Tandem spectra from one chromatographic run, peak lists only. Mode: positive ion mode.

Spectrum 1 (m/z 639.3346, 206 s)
143.081 336
171.078 573
183.149 352
268.129 317
318.121 375
415.185 455
416.184 288
428.217 294
472.198 269
496.759 999
497.264 560
497.528 269
555.284 362
556.290 336
582.254 272
585.249 820
586.249 327
612.312 435

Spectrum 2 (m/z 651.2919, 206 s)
156.080 327
175.129 327
318.138 386
340.107 413
341.003 304
366.036 313
433.168 313
471.781 313
484.900 341
490.468 313
494.191 409
499.229 445
502.730 350
528.153 327
558.749 427
581.708 313
622.016 341
651.283 999

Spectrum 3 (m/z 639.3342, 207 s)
183.147 256
267.139 177
319.156 215
328.193 179
396.179 215
412.730 184
415.185 236
496.758 536
497.253 315
555.283 190
556.289 361
585.245 563
586.251 359
596.503 220
602.018 343
612.306 192
613.315 218
639.327 999

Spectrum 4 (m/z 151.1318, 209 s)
98.956 43
103.052 48
110.004 51
117.054 53
118.065 112
120.081 188
121.083 58
128.018 40
132.001 95
134.097 307
135.104 999
136.106 218
139.064 57
151.130 218

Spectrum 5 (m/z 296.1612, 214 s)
95.083 342
101.022 270
117.089 342
130.067 296
140.004 326
179.077 316
194.000 438
197.088 484
207.172 306
210.993 296
221.167 291
223.140 301
231.056 321
257.247 999
258.250 336
270.114 270
271.106 316
279.024 280

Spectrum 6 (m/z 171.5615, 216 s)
103.058 85
110.099 113
110.975 91
120.045 93
126.065 92
130.069 95
132.003 83
136.042 99
137.048 105
142.043 102
142.075 81
146.052 91
149.028 82
151.047 184
160.052 999
166.992 85
167.062 88
169.057 603

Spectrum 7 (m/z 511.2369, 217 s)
229.153 128
266.102 42
267.110 999
268.113 180

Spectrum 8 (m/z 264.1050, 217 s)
120.079 374
131.063 79
149.040 85
149.067 89
173.007 90
180.944 82
184.079 125
202.087 163
217.077 82
218.075 146
220.096 94
227.086 90
227.114 80
228.075 149
230.089 98
248.097 108
249.090 80
264.102 999

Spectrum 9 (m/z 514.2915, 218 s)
159.075 208
160.077 79
177.977 79
182.971 77
187.069 127
189.086 76
202.054 74
229.154 999
230.158 188
231.166 75
245.129 116
246.131 86
260.018 93
263.034 90
267.108 156
286.139 127
402.215 74
422.234 81

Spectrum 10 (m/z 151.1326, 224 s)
93.074 96
106.067 86
107.087 96
111.009 73
115.014 71
115.054 134
118.070 80
119.074 93
120.080 367
122.098 141
132.005 114
134.096 769
134.969 71
135.103 999
136.106 127
148.113 91
149.110 75
151.132 228

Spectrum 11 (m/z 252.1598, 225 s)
101.936 111
130.126 84
161.019 111
168.160 94
169.095 99
170.121 84
180.979 91
186.109 83
188.007 84
196.126 97
204.935 87
209.943 109
211.118 91
211.939 90
212.056 83
219.879 117
227.078 87
252.157 999

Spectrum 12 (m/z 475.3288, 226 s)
131.001 321
175.042 307
212.053 325
213.132 358
232.086 562
234.080 297
240.963 330
245.130 980
246.129 432
252.160 335
267.110 999
312.184 311
317.062 395
353.205 367
375.682 353
388.406 367
452.546 465
453.056 646

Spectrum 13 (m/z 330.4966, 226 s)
136.005 77
160.048 77
192.025 75
196.014 84
208.058 85
226.048 79
245.120 80
246.091 107
256.065 111
283.075 545
284.079 86
287.066 86
292.085 100
301.085 999
302.088 260
319.096 676
320.103 166
323.090 106

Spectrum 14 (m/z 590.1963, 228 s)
245.129 153
283.072 101
287.133 90
298.057 90
299.046 197
301.080 358
302.063 97
316.058 97
317.056 999
319.061 122
319.096 174
345.051 607
346.062 307
347.050 107
349.047 110
364.081 186
427.854 94
543.167 94

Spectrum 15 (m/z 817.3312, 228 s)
283.074 355
284.078 43
301.084 522
302.088 98
319.094 427
320.097 102
329.079 999
330.085 226
331.088 52
347.091 701
348.096 131
527.192 256
528.193 81
573.199 863
574.204 360
575.207 80

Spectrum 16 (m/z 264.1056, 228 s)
97.041 270
105.066 326
120.080 351
124.041 333
129.048 409
138.056 614
151.045 317
154.017 299
154.073 366
160.052 766
169.001 355
169.056 391
177.025 322
190.058 268
199.059 999
201.138 261
231.066 328
245.126 912

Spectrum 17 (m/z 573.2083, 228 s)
110.071 70
178.131 60
211.142 79
223.154 121
283.074 558
284.079 84
301.085 999
302.087 162
319.095 549
320.096 118
326.204 68
329.078 685
330.082 157
347.090 600
348.092 101
452.550 61
527.193 156
528.190 73

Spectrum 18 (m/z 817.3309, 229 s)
283.074 481
291.021 85
301.087 431
302.088 133
319.095 256
329.078 999
330.085 318
331.090 75
332.087 92
347.090 595
348.100 184
366.115 82
527.192 195
528.199 77
573.197 926
574.202 270
575.209 91
648.300 78

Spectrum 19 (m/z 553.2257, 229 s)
217.110 244
217.130 403
245.127 298
246.134 442
264.101 406
291.065 248
306.125 280
307.110 529
309.099 665
309.197 313
310.099 428
311.118 309
311.252 302
325.112 306
327.107 999
354.132 252
533.210 302
551.219 985

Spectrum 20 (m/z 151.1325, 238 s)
57.009 67
107.079 68
110.977 66
117.059 66
130.012 58
132.003 113
134.096 348
135.075 44
135.103 999
136.107 215
137.107 55
144.044 53
148.108 48
149.113 51
151.130 236

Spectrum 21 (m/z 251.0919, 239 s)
106.054 108
130.062 108
133.963 96
140.113 122
155.993 114
156.988 144
176.070 104
179.083 98
182.051 108
190.949 132
196.143 104
204.061 112
205.112 108
207.126 130
210.035 136
225.118 104
226.024 98
251.090 999

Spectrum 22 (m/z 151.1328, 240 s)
103.056 48
106.068 59
109.990 49
113.966 48
118.062 56
120.080 182
121.084 42
125.005 49
128.986 58
132.019 50
134.096 369
135.104 999
136.107 187
137.105 55
137.128 57
148.113 47
149.028 43
151.130 263

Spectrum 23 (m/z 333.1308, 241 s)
163.109 749
170.054 736
181.088 762
189.059 736
199.103 842
213.092 789
219.100 736
226.064 789
284.139 828
290.092 749
291.113 828
295.212 789
297.055 749
305.160 854
307.993 801
313.169 776
316.096 999
326.174 789

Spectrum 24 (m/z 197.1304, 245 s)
98.060 127
100.988 134
108.078 120
134.083 184
136.084 150
137.989 127
154.071 120
156.020 157
156.966 120
165.054 127
169.132 229
170.088 120
170.106 141
172.011 129
182.074 120
184.987 136
195.124 120
197.130 999

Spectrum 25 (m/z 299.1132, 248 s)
137.081 230
139.088 260
168.061 245
175.044 249
195.063 999
198.054 283
198.127 234
203.099 283
212.032 237
213.076 901
215.086 241
223.048 260
223.085 279
224.088 422
239.229 245
257.250 565
279.074 249
284.764 313

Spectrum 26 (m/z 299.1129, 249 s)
127.038 146
145.051 122
152.110 138
154.035 142
155.007 122
169.984 124
185.001 124
193.991 142
211.071 138
213.075 186
240.771 138
247.085 178
257.247 144
258.065 199
276.086 162
279.230 124
289.749 120
299.109 999

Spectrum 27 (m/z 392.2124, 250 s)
149.024 999
155.037 610
186.995 618
189.152 559
204.101 652
206.051 601
213.091 567
291.144 601
297.988 584
309.150 626
348.998 923
354.853 635
359.999 584
376.188 610
380.861 618
381.191 618
387.199 652
392.217 626

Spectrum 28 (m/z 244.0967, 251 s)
109.105 139
121.087 146
132.085 142
133.004 153
134.039 167
144.081 165
162.116 170
169.085 153
187.091 132
188.072 144
193.119 193
197.128 999
198.127 139
201.138 144
209.084 135
217.134 151
237.073 149
244.095 270

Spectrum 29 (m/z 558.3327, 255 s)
126.053 145
169.131 149
171.147 137
263.139 612
280.109 137
311.141 162
326.969 193
327.212 228
333.958 171
350.137 179
360.190 999
362.193 145
370.987 176
409.399 157
445.206 186
460.089 152
516.206 140
525.207 152

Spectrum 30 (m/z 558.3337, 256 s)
126.062 119
199.086 107
245.135 103
263.139 304
264.140 176
270.062 119
282.148 138
320.687 103
338.135 122
352.151 105
360.193 999
361.193 150
390.857 108
459.269 107
465.440 126
465.672 166
480.213 148
516.220 135

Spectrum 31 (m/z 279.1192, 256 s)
91.065 125
120.083 107
130.067 159
132.078 156
136.049 146
173.106 112
175.085 166
176.091 117
203.122 130
204.044 102
210.064 108
214.130 164
231.073 137
231.112 999
232.113 543
233.064 105
241.102 105
263.030 102

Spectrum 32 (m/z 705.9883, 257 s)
130.069 112
367.912 108
383.877 106
398.778 108
415.084 119
425.217 134
431.172 115
441.493 106
482.895 144
531.988 117
549.760 185
555.876 121
614.633 146
619.265 144
644.008 999
645.007 244
659.733 104
703.327 136

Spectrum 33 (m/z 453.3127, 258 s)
154.157 351
166.047 120
195.150 426
211.180 396
212.038 118
215.137 255
216.138 169
272.157 122
290.109 118
340.221 197
341.231 141
345.224 120
362.261 111
368.057 115
399.131 111
432.135 122
441.126 120
453.307 999

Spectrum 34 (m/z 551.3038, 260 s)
200.137 380
229.156 135
285.137 188
326.207 999
327.211 140
355.100 156
385.071 147
406.216 167
437.743 238
439.810 149
443.055 149
476.966 163
485.093 174
520.865 165
533.177 137
535.312 176
548.767 151
551.308 163

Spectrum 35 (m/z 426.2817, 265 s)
103.018 72
125.071 140
141.104 84
155.077 82
181.097 999
182.097 197
229.153 149
239.177 80
246.965 76
293.137 94
296.157 80
318.926 71
332.228 95
344.991 75
361.209 75
375.995 84
384.291 73
395.672 95

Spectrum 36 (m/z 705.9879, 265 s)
365.123 176
411.726 155
452.979 125
481.147 119
507.898 127
515.131 121
521.142 119
521.956 123
527.952 115
533.067 117
541.291 146
584.207 130
605.236 115
605.628 140
622.046 107
644.008 999
646.037 115
703.350 113

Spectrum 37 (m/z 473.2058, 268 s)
131.003 160
148.063 168
170.059 153
183.094 172
199.087 999
200.091 263
215.075 139
226.090 185
263.971 160
266.899 163
306.190 139
323.130 149
354.216 163
380.120 163
403.053 156
436.852 141
451.075 153
452.162 149

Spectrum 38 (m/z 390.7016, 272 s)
144.120 531
149.023 836
151.046 475
247.938 510
292.929 482
300.978 531
330.950 475
332.059 482
341.231 517
343.769 489
345.017 631
346.116 567
349.002 957
353.950 659
360.020 999
360.117 652
369.010 914
370.171 531

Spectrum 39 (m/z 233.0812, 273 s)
114.920 563
118.963 404
120.079 999
143.080 595
146.953 412
150.135 428
150.900 397
157.076 515
165.005 738
179.003 468
194.055 555
194.985 420
196.070 626
200.151 412
212.128 428
214.917 436
223.069 428
231.112 460

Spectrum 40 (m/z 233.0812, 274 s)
111.005 131
120.080 267
124.004 119
128.952 115
144.082 111
163.135 148
168.046 135
180.056 131
185.072 127
187.110 146
193.999 119
202.045 121
208.049 121
208.963 127
210.035 129
210.950 241
220.094 135
233.078 999

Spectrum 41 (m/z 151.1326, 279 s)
91.051 43
110.977 41
119.022 45
119.072 69
120.082 95
121.084 47
122.099 59
124.117 46
128.016 48
128.988 46
132.004 59
134.096 362
135.104 999
136.107 80
145.027 43
148.109 45
151.129 241

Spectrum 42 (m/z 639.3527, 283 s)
99.099 176
132.078 465
167.075 162
201.136 258
229.132 616
257.128 708
258.132 190
264.133 179
298.174 171
316.939 213
329.142 179
377.904 174
413.278 162
536.925 174
540.755 210
558.869 190
573.592 168
639.351 999

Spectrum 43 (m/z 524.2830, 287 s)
170.057 93
171.150 270
173.109 96
199.108 99
199.142 466
249.040 95
250.039 92
298.150 95
347.921 92
420.911 86
425.209 999
425.496 93
425.706 912
426.211 397
426.724 80
427.913 102
429.211 83
465.655 83

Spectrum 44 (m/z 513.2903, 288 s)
112.078 136
120.080 364
171.146 585
199.144 310
209.097 210
217.136 233
233.165 148
245.113 999
246.121 265
261.155 179
342.186 190
373.178 144
393.242 166
405.709 140
414.222 395
414.714 275
427.271 169
455.260 240

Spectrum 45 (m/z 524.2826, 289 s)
128.066 108
171.151 324
180.108 128
199.145 148
245.121 97
296.201 192
329.038 112
343.920 100
376.694 98
391.131 103
409.294 101
425.209 999
425.708 731
426.210 112
475.233 98
506.235 98
509.262 128
522.251 146

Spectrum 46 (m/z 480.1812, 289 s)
166.099 160
188.105 101
201.059 103
207.900 108
225.014 108
229.152 158
234.165 103
286.093 118
313.853 101
320.107 104
325.172 110
329.027 99
332.190 130
335.375 120
362.439 104
374.160 127
412.708 136
480.176 999

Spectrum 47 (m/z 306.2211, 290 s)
107.061 142
109.078 84
119.068 122
135.058 124
172.204 85
187.127 84
192.025 111
244.187 104
245.196 107
261.192 170
262.207 150
271.177 97
288.205 111
289.189 907
290.004 83
290.189 103
303.923 83
306.218 999

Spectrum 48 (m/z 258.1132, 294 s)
120.080 693
132.083 705
171.075 834
172.126 587
184.057 764
188.140 576
189.067 587
198.129 858
205.052 717
207.006 822
211.017 599
214.917 611
219.018 658
219.967 634
222.157 999
232.921 705
233.160 881
256.112 740

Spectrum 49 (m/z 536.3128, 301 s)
126.053 95
127.054 88
137.081 88
146.004 83
183.114 91
184.114 96
229.156 481
230.155 146
278.914 110
308.159 187
326.206 999
327.209 309
341.673 100
399.490 112
405.234 95
472.361 82
472.755 93
521.942 83

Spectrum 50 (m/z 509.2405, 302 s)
202.119 95
209.078 96
229.047 109
239.100 122
294.106 96
296.065 126
350.026 95
355.344 98
376.011 98
393.830 96
404.966 100
412.184 333
419.463 95
419.883 113
430.672 103
432.073 111
480.074 96
509.235 999

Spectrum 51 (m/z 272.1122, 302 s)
111.983 164
153.999 211
158.960 194
165.046 200
166.913 140
172.010 146
172.030 130
188.914 135
202.089 142
222.050 133
225.069 999
226.096 158
241.083 137
242.048 164
244.074 178
247.954 140
270.059 149
272.111 191

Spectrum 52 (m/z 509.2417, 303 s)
116.068 539
192.092 559
204.053 559
252.137 539
253.108 568
299.100 999
302.122 588
312.913 549
369.108 568
412.180 833
414.181 598
418.119 617
419.104 588
427.041 539
430.084 588
448.429 891
451.984 617
469.062 549

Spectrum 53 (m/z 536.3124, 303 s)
98.062 134
126.054 206
229.156 480
245.968 127
262.083 109
266.974 130
308.192 107
315.042 157
326.209 999
327.209 236
328.220 134
330.151 121
352.955 109
373.110 121
406.108 118
438.726 106
441.766 125
467.009 106

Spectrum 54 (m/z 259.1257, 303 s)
107.050 102
136.009 89
142.051 91
146.052 102
150.055 94
152.933 87
165.963 109
169.051 87
174.058 100
179.957 91
181.078 379
183.092 84
201.054 124
215.095 105
237.077 99
248.070 125
257.243 134
259.123 999

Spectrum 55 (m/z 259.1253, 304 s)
132.988 127
153.012 151
154.068 263
155.067 129
181.075 491
182.076 123
184.100 139
194.116 127
198.044 121
216.144 125
219.189 121
229.104 127
233.055 139
236.042 121
240.052 139
248.036 139
257.246 179
259.122 999

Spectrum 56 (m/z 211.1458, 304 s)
114.091 203
120.082 144
125.984 130
128.968 110
128.984 213
146.997 165
147.115 144
155.082 130
158.055 128
177.123 108
183.014 116
186.962 114
189.078 126
195.135 110
197.998 118
200.092 128
206.068 120
211.143 999

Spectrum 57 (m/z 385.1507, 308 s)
121.063 86
130.060 78
137.023 92
154.084 81
215.116 85
241.012 82
248.980 94
268.093 119
273.198 83
281.098 83
285.212 104
289.056 81
299.110 136
342.015 90
351.023 83
362.023 85
364.109 79
385.147 999

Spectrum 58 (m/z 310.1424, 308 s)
97.106 103
110.061 108
113.042 118
140.036 153
151.049 722
166.137 106
179.044 999
180.052 194
196.059 120
196.093 163
203.979 113
206.036 124
234.193 112
282.081 120
285.104 103
294.160 108
295.941 134
310.141 204

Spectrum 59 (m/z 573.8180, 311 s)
129.099 145
169.129 142
199.141 285
229.155 165
243.046 149
312.160 160
312.184 140
327.228 162
344.180 138
414.250 160
426.729 156
427.216 142
434.181 145
447.515 142
474.740 870
475.244 999
475.756 500
494.204 218

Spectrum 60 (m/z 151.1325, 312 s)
95.073 43
107.074 43
120.083 93
122.061 46
125.008 50
132.003 50
132.047 47
134.096 376
135.104 999
136.106 99
141.017 49
144.893 40
151.130 274

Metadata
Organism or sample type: Streptococcus vestibularis
Instrument: maXis
Material: biofilm extract
Study: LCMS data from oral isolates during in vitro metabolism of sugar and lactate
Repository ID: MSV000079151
